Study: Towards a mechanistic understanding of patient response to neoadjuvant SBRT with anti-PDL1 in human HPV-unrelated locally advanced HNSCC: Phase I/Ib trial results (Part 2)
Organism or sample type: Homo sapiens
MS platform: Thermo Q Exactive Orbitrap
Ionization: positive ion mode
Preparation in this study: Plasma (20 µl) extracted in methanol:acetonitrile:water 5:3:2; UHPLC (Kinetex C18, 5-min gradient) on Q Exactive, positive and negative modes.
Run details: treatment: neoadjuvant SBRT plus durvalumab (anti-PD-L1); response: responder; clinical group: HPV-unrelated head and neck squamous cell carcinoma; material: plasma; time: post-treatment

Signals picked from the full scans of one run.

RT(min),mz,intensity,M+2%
0.05,70.013,2.3e4,-
0.05,305.017,2.3e4,-
0.05,170.117,2.1e4,-
0.05,241.216,1.8e4,-
0.07,237.020,2.4e4,-
0.07,185.153,2.2e4,-
0.08,157.994,3.0e4,-
0.08,91.028,2.2e4,-
0.08,159.083,1.8e4,-
0.08,84.960,2.3e4,-
0.08,202.012,2.2e4,-
0.08,119.014,1.9e4,-
0.09,265.126,1.6e4,-
0.10,101.011,2.4e4,-
0.10,86.079,2.1e4,-
0.10,187.931,1.8e4,-
0.10,378.041,1.7e4,-
0.11,303.883,2.3e4,-
0.11,83.037,1.9e4,-
0.11,87.004,1.9e4,-
0.11,264.127,1.8e4,-
0.11,137.964,1.7e4,-
0.11,156.102,1.7e4,-
0.11,115.039,1.6e4,-
0.12,129.054,2.3e4,-
0.12,252.174,2.3e4,-
0.12,356.010,2.3e4,-
0.13,155.002,2.6e4,-
0.14,110.060,1.8e4,-
0.14,241.216,1.8e4,-
0.15,138.480,2.5e4,-
0.15,281.922,2.0e4,-
0.15,147.113,1.8e4,-
0.15,127.112,1.5e4,-
0.16,119.014,2.4e4,-
0.16,101.011,2.2e4,-
0.17,197.000,1.9e4,-
0.17,213.023,1.8e4,-
0.17,172.169,1.6e4,-
0.17,326.937,2.5e4,-
0.17,173.080,2.2e4,-
0.17,151.950,2.0e4,-
0.17,137.964,2.0e4,-
0.17,182.947,1.9e4,-
0.17,72.937,1.9e4,-
0.18,110.522,7.3e4,-
0.18,156.997,2.6e4,-
0.18,180.950,2.3e4,-
0.18,129.054,2.2e4,-
0.18,305.017,2.0e4,-
0.18,163.998,1.9e4,-
0.18,206.988,1.9e4,-
0.19,260.006,1.6e4,-
0.19,115.039,1.6e4,-
0.20,153.998,2.2e4,-
0.21,209.153,1.6e4,-
0.22,230.982,2.3e4,-
0.22,86.079,2.0e4,-
0.22,85.040,1.7e4,-
0.22,223.096,1.5e4,-
0.22,96.515,1.8e4,-
0.22,164.995,1.7e4,-
0.23,195.138,2.0e4,-
0.23,234.170,1.8e4,-
0.24,85.028,2.2e4,-
0.24,211.131,2.0e4,-
0.24,172.018,1.7e4,-
0.24,111.044,1.5e4,-
0.25,253.070,2.7e4,-
0.25,172.169,2.0e4,-
0.25,137.132,1.8e4,-
0.26,101.011,1.7e4,-
0.27,99.014,6.7e4,-
0.27,125.038,2.5e4,-
0.27,87.004,2.1e4,-
0.28,122.547,1.0e5,-
0.28,159.964,1.7e4,-
0.28,221.994,1.5e4,-
0.28,171.138,2.1e4,-
0.28,164.006,2.1e4,-
0.28,86.079,1.9e4,-
0.28,156.102,1.8e4,-
0.28,203.994,1.8e4,-
0.29,70.013,2.1e4,-
0.29,306.891,1.6e4,-
0.29,118.065,1.6e4,-
0.30,100.112,2.0e4,-
0.31,297.897,2.4e4,-
0.31,200.018,2.2e4,-
0.31,207.985,2.1e4,-
0.31,97.969,2.1e4,-
0.31,185.153,2.0e4,-
0.31,168.016,2.0e4,-
0.31,101.079,1.7e4,-
0.31,125.529,2.7e4,-
0.31,80.948,2.3e4,-
0.31,134.081,2.2e4,-
0.31,96.515,2.0e4,-
0.31,234.170,2.0e4,-
0.32,101.012,2.9e4,-
